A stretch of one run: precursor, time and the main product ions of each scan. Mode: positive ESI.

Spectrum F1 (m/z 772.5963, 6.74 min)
strong (>30%): 274.2410 275.2239 292.2515 300.2783 574.5185 592.5284
medium (5-30%): 119.0610 121.0755 123.0922 131.0608 135.0928 145.0781 155.1214 184.0539 245.2131 247.2267 257.2114 276.2252 280.2519 282.2668 293.2534 301.2822 310.2619 364.3139 410.3557 556.5066 575.5199 593.5371

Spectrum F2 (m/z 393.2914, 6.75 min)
strong (>30%): 149.0003 393.2906
medium (5-30%): 81.0392 83.0533 109.0729 133.0757 145.0771 150.0027 157.0786 159.0969
weak (<5%): 93.0409 95.0565 97.0723 105.0430 107.0598 121.0028 121.0740 123.0896 131.0604 147.0937 151.0060 161.1111 187.1278 209.1143 213.1454 295.2270 309.2520 391.2591

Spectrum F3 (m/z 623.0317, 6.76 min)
strong (>30%): 477.9853 540.0039 623.0311
medium (5-30%): 289.9319 331.9450 351.9511 393.9639 413.9713 415.9673 455.9828 457.9786 475.9897 541.0071 558.0152 620.7079
weak (<5%): 125.9663 247.9179 269.9241 291.9292 311.9380 329.9475 333.9397 349.9561 353.9490 373.9572 391.9681 395.9590 478.9839

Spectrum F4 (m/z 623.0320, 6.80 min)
strong (>30%): 540.0042 623.0316
medium (5-30%): 289.9301 331.9440 351.9510 393.9641 413.9706 415.9665 455.9835 475.9897 477.9851 541.0081 558.0146
weak (<5%): 329.9500 457.9790 620.7073

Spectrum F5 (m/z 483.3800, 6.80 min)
strong (>30%): 121.0748 133.0766 135.0921 145.0776 147.0928 159.0954 161.1106 173.1112 175.1274 177.1442 187.1291 189.1439 191.1596 201.1471 203.1613 215.1626 217.1420 219.1571 405.3452 423.3564 480.3507 481.3528 483.3799
medium (5-30%): 95.0560 137.1082 163.1266 213.1474 233.1728

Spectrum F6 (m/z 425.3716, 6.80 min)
strong (>30%): 83.0542 95.0564 107.0579 109.0737 119.0599 121.0751 123.0902 133.0767 135.0927 137.1078 145.0780 147.0942 149.1102 159.0956 161.1117 163.1282 173.1122 175.1275 187.1264 189.1441 201.1465 203.1612 215.1638 327.2566 409.3415 423.3167 423.3551
medium (5-30%): 253.1826

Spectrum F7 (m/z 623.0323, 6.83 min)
strong (>30%): 477.9849 540.0038 623.0311
medium (5-30%): 331.9449 351.9516 393.9640 413.9719 415.9668 455.9839 457.9774 475.9900 541.0068 558.0156
weak (<5%): 287.9364 289.9320 291.9265 395.9624 620.7062

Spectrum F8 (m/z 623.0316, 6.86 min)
strong (>30%): 477.9851 540.0040 558.0164 623.0309
medium (5-30%): 289.9314 331.9443 351.9511 393.9637 413.9700 415.9672 455.9834 457.9755 475.9891 541.0056
weak (<5%): 620.7084

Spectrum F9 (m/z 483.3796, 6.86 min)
strong (>30%): 121.0749 135.0930 149.1100 191.1607 217.1422 219.1577 285.2073 423.3556 424.3590 483.3799
medium (5-30%): 95.0560 107.0581 109.0732 119.0594 123.0911 133.0767 137.1104 147.0939 161.1107 173.1133 175.1286 177.1448 189.1444 233.1740 273.2089 299.2265 405.3434 480.3498

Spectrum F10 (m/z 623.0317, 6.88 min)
strong (>30%): 477.9850 540.0035 558.0151 623.0311
medium (5-30%): 289.9313 331.9439 351.9510 393.9633 413.9702 415.9657 455.9826 457.9770 475.9900 478.9867 541.0067
weak (<5%): 269.9236 353.9460 373.9572 395.9596 620.7103

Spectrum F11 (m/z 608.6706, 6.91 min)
strong (>30%): 608.6701
medium (5-30%): 296.3206 352.3855 590.6595
weak (<5%): 151.0544 161.1113 163.1262 170.0957 203.0889 282.2988 297.3235 300.3154 301.3178 324.3494 338.3672 353.3887 354.3904 356.3795 423.3615 424.3616 589.4056 590.4298 591.6568 605.3960 606.4124 606.4831 606.6611

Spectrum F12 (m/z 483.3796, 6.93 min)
strong (>30%): 135.0931 137.1085 147.0941 191.1603 219.1579 233.1742 285.2087 423.3563 424.3596 483.3790
medium (5-30%): 95.0565 107.0569 109.0736 119.0596 121.0752 123.0924 133.0766 149.1090 151.0904 159.0958 161.1111 175.1281 189.1433 192.1624 203.1618 245.1757 271.1923 273.2109

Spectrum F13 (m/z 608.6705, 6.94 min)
strong (>30%): 608.6705
medium (5-30%): 296.3196 352.3859 590.6599
weak (<5%): 173.0771 223.0495 233.1086 292.2216 297.3227 298.3267 300.3143 301.3217 324.3525 338.3688 339.3702 353.3869 356.3799 357.3825 423.3539 591.6630 605.4238 606.4185 606.6808

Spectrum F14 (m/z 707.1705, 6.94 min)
strong (>30%): 707.1707
medium (5-30%): 223.0493 225.0278 299.0518 301.0508 355.0628 356.0605 357.0596 359.0215 361.0212
weak (<5%): 73.0144 165.0701 184.0523 268.9841 281.0355 284.9976 285.9964 286.9937 300.0516 343.0067 358.0688 359.0555 360.0190 371.0948 373.0892 430.0805 431.0831 705.4725

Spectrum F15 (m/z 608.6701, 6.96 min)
strong (>30%): 608.6700
medium (5-30%): 296.3198 297.3253 352.3857 590.6638
weak (<5%): 119.0628 123.0965 125.0338 137.1071 173.1177 185.1180 191.0862 231.0834 282.2645 282.3013 300.3113 324.3585 338.3745 353.3905 355.0612 356.3775 423.3575 591.6651 605.4385 606.3884 606.4168 606.4754 606.6612

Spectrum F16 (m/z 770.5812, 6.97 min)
strong (>30%): 278.2346 290.2362 300.2794 308.2469 572.5032 590.5156 591.5155
medium (5-30%): 93.0404 94.0356 105.0422 109.0737 123.0886 159.0946 181.1393 184.0531 261.2084 273.2092 276.2555 279.2426 282.2679 291.2202 310.2271 376.3083 573.5057 574.5220 576.5313 592.5143 752.5621

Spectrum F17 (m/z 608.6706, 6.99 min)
strong (>30%): 608.6705
medium (5-30%): 296.3195 297.3256 352.3856 353.3881 590.6609
weak (<5%): 121.0707 133.0762 163.0873 207.0767 282.3072 300.3162 324.3506 339.3726 356.3819 357.3817 405.3430 423.3558 424.3626 591.6603 592.6731 605.4448 606.4819 606.6620

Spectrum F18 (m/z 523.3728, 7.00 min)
strong (>30%): 505.3623 506.3664 523.3729
medium (5-30%): 507.3707
weak (<5%): 445.3424 483.3450 521.3442

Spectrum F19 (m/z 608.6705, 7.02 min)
strong (>30%): 608.6701
medium (5-30%): 296.3204 352.3844 423.3558 590.6599
weak (<5%): 109.0733 121.0763 123.0162 133.0735 137.0731 181.0630 282.3026 297.3206 298.3267 300.3142 338.3722 351.1748 353.3929 356.3813 405.3502 424.3573 469.3636 470.3630 591.6680 605.4140 606.4106 606.4657 606.6554

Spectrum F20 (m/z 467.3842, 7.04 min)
strong (>30%): 121.0748 133.0770 135.0927 147.0939 161.1109 189.1451 191.1608 203.1615
medium (5-30%): 95.0565 105.0415 107.0586 109.0735 119.0597 123.0912 149.1097 159.0946 163.1258 173.1110 175.1286 177.1433 187.1286 192.1647 201.1452 215.1611 217.1792 218.1810 245.2115 407.3586

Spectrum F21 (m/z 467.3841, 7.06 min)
strong (>30%): 109.0732 121.0752 133.0766 135.0930 147.0938 161.1111 189.1438 191.1605 203.1620 217.1781
medium (5-30%): 93.0397 95.0564 105.0424 107.0580 119.0601 123.0906 149.1101 159.0958 163.1270 173.1129 175.1280 177.1446 187.1298 192.1656 201.1450 215.1644 218.1815 407.3582

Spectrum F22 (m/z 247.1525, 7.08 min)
strong (>30%): 124.0613
medium (5-30%): 107.0333 148.0646 165.0930
weak (<5%): 83.0287 125.0666 189.0960

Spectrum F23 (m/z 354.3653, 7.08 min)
strong (>30%): 284.2815 354.3634
medium (5-30%): 285.2871
weak (<5%): 163.0959

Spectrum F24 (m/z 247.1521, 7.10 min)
strong (>30%): 124.0616
medium (5-30%): 107.0320 125.0641 148.0648 165.0900
weak (<5%): 83.0305 189.0932

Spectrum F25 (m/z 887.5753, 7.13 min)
strong (>30%): 575.2645 885.5587 887.5738
medium (5-30%): 515.2444 516.2458 547.2667 576.2665 577.2734 869.5614
weak (<5%): 165.0685 473.2233 474.2340 548.2753 593.2889 825.5368 884.6059 884.6708

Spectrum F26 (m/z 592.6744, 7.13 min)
strong (>30%): 592.6754
weak (<5%): 123.0184 147.0962 161.1107 170.0943 191.1567 215.1625 311.2885 335.1700 433.3019 443.3540 471.3511 572.4989 589.4059 589.4710 590.4247 590.4717

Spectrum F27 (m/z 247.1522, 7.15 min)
strong (>30%): 124.0614
medium (5-30%): 107.0328 148.0638 165.0929
weak (<5%): 66.0003 83.0301 125.0632 189.0947

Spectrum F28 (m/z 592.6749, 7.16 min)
strong (>30%): 592.6747
weak (<5%): 107.0567 123.0168 147.0931 203.1603 405.3484 443.3416 469.3544 589.4550 590.4277 590.4789

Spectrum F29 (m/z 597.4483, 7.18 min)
strong (>30%): 597.4479
medium (5-30%): 594.6678
weak (<5%): 109.0730 121.0741 147.0940 153.0694 191.1606 203.0519 211.0738 245.1397 272.1319 283.2517 311.2831 312.2923 312.3173 408.3733 443.3429 487.3670 488.3735 558.0018 578.4239 579.4330 593.6742 594.4307 594.4667 595.2756 595.4316 595.4662

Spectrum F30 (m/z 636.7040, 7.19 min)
strong (>30%): 636.7012
medium (5-30%): 211.0784 324.3535 352.3866 617.4514
weak (<5%): 111.0525 161.1124 182.1001 184.0500 193.1021 201.1464 212.0792 296.3236 325.3545 339.3785 353.3891 356.3953 597.4451 618.4586 618.6909 619.6979 620.4557 622.4526 633.4482 633.5277 634.5107 634.6812 635.1418

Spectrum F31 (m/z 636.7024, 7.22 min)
strong (>30%): 636.6989
medium (5-30%): 211.0781 324.3518 325.3556 352.3856 353.3852 617.4536 618.6888 634.4484
weak (<5%): 121.0754 123.0906 135.0945 189.1091 195.0775 251.1138 328.3486 356.3830 423.3495 619.6986 633.1554 633.4418 633.5196 634.1661 634.5161

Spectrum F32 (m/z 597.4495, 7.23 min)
strong (>30%): 597.4487
medium (5-30%): 594.6802
weak (<5%): 95.0562 146.0796 147.0932 175.1295 191.1616 272.1258 312.3150 313.1716 411.3555 440.3943 487.3701 488.3651 497.2865 558.0223 579.4489 582.4665 593.6717 594.4619 594.4874 595.2673 595.3382 595.4247 595.4835 595.6808

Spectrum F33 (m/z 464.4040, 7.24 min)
strong (>30%): 95.0567 109.0737 121.0750 135.0931 149.1095 189.1454 191.1616 203.1625 226.1638 407.3571 436.4115 446.3933 464.4054
medium (5-30%): 107.0577 119.0587 123.0911 133.0745 147.0945 159.0951 161.1106 163.1272 175.1266 177.0723 205.1764 215.1628 217.1761 229.1777 269.2117

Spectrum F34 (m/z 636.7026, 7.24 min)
strong (>30%): 636.7014
medium (5-30%): 211.0774 324.3526 352.3873 617.4499 633.4519 634.4694
weak (<5%): 109.0746 151.0905 195.0842 283.2498 311.2816 325.3566 353.3886 356.3842 423.3512 618.4593 618.6902 619.6928 633.5134 634.1554 634.7344 635.1371

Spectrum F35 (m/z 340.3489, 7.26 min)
strong (>30%): 340.3486
medium (5-30%): 256.2493
weak (<5%): 79.0222 81.0398 83.0550 88.0454 93.0427 97.0730 102.0607 109.0737 111.0525 116.0785 137.1067 139.0895 149.1091 184.1489 235.1198 270.2658 296.3186 303.2913 338.3304

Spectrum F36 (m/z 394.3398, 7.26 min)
strong (>30%): 394.3397
medium (5-30%): 134.0722
weak (<5%): 83.0583 97.0726 105.0404 109.0737 121.0783 135.0745 145.0779 148.9985 149.1087 151.1260 159.0953 282.2100 322.2382 323.2491 324.2571

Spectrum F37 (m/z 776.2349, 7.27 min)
strong (>30%): 223.0472 299.0509 355.0610 356.0625 359.0211
medium (5-30%): 167.0345 184.0547 224.0463 225.0267 281.0391 284.9969 285.9963 297.0719 300.0507 301.0450 341.0090 342.0109 357.0606 360.0226 361.0179 371.0948 372.0944 373.0751 415.0300 429.0833 430.0880 445.1145 773.5521

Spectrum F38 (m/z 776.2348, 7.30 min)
strong (>30%): 299.0499 355.0607 356.0630 359.0204 371.0911
medium (5-30%): 73.0148 167.0336 223.0471 224.0468 225.0308 266.9871 281.0403 284.9990 297.0715 300.0474 301.0464 341.0064 357.0601 360.0190 361.0168 372.0938 373.0829 415.0291 429.0824 430.0866 445.1173 773.5671 774.5635

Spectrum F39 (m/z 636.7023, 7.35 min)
strong (>30%): 636.7025
medium (5-30%): 324.3539 352.3863
weak (<5%): 95.0577 119.0588 195.0787 211.0779 253.1827 325.3580 353.3859 356.3825 367.2006 380.4246 423.3578 469.3675 617.4549 618.6940 619.6953 633.4562 634.1535 634.4645 634.7296 635.1428

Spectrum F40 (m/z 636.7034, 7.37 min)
strong (>30%): 636.7009
medium (5-30%): 324.3540 352.3831 618.6909
weak (<5%): 113.0320 191.0799 297.3244 325.3553 328.3447 338.3681 341.2936 353.3867 354.3873 356.3907 423.3617 469.3628 617.4544 619.6912 633.4473 634.1526 634.4814 634.6384

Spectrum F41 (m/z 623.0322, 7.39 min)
strong (>30%): 477.9848 540.0035 558.0152 623.0314
medium (5-30%): 289.9317 331.9444 351.9505 393.9640 413.9697 415.9676 455.9828 457.9807 475.9883 541.0059 620.7074
weak (<5%): 125.9666 274.9188 287.9355 290.9146 291.9288 353.9468 373.9565 395.9599 621.4472

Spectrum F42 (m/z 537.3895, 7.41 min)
strong (>30%): 505.3626 506.3661
medium (5-30%): 256.2489 311.2841 507.3639 537.3888
weak (<5%): 135.0939 264.2560 282.2670 283.2542 284.2834 440.3833 534.4646

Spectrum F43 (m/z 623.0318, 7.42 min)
strong (>30%): 477.9845 540.0042 558.0151 623.0326
medium (5-30%): 289.9300 331.9451 351.9496 393.9638 413.9710 415.9668 455.9831 457.9785 475.9906 541.0079 620.7057 621.4512
weak (<5%): 125.9658 269.9248 290.9171 311.9362 333.9414 352.9384 353.9462

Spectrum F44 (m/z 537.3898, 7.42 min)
strong (>30%): 505.3623 506.3685
medium (5-30%): 256.2471 311.2864 507.3681 537.3896
weak (<5%): 123.0925 282.2673 283.2517 284.2851 445.3415 534.4699 535.3198

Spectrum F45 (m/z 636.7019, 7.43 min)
strong (>30%): 636.7035
medium (5-30%): 324.3518 352.3828 618.6995 633.4514
weak (<5%): 149.1108 191.0896 236.1176 325.3538 326.3698 328.3563 338.3632 353.3891 356.3766 380.4167 618.4673 619.6966 633.3253 633.5383 634.3358 634.4590 634.5280 635.1534

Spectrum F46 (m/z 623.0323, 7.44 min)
strong (>30%): 477.9845 540.0040 623.0314
medium (5-30%): 289.9311 331.9452 351.9514 393.9638 413.9705 415.9675 455.9820 457.9784 475.9903 541.0049 558.0154 620.7086
weak (<5%): 269.9227 287.9359 290.9153 333.9400 373.9541 478.9831 621.4476

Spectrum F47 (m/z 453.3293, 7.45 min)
strong (>30%): 187.0171
medium (5-30%): 188.0213 205.0323 453.3306
weak (<5%): 107.0559 189.0236

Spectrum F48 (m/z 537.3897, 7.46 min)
strong (>30%): 505.3624 506.3668 537.3912
medium (5-30%): 256.2490 282.2656 284.2832 311.2834 507.3716
weak (<5%): 156.0800 264.2562 283.2534 440.3898 518.3979 534.4648 535.2866 535.3698 535.4623

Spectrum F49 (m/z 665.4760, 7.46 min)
strong (>30%): 665.4754
medium (5-30%): 495.2617 551.3271 663.4600
weak (<5%): 109.0753 191.0842 192.0884 203.1617 204.0943 209.1037 215.0518 217.1785 222.1305 233.1730 235.0788 253.0920 311.2832 341.1653 352.3875 439.2004 496.2671 552.3245 607.3904 637.4818 647.4758 662.4476 662.5101 663.3428

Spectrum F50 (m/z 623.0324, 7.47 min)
strong (>30%): 477.9857 540.0042 558.0153 623.0312
medium (5-30%): 287.9359 289.9312 331.9448 351.9520 353.9468 393.9633 413.9714 415.9681 455.9833 457.9788 475.9919 541.0049 620.7056 621.4503
weak (<5%): 125.9668 269.9236 333.9406

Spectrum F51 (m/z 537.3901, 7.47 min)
strong (>30%): 505.3615 506.3663
medium (5-30%): 256.2471 537.3900
weak (<5%): 282.2701 283.2513 284.2817 311.2852 507.3661 534.4739 535.3205 535.3810 535.4822

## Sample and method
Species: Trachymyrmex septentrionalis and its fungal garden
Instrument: impact HD
Material: fungus garden
Latitude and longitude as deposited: 39.75 N, 74.58 W
Chamber: top
Extract: dichloromethane:methanol 2:1
Project: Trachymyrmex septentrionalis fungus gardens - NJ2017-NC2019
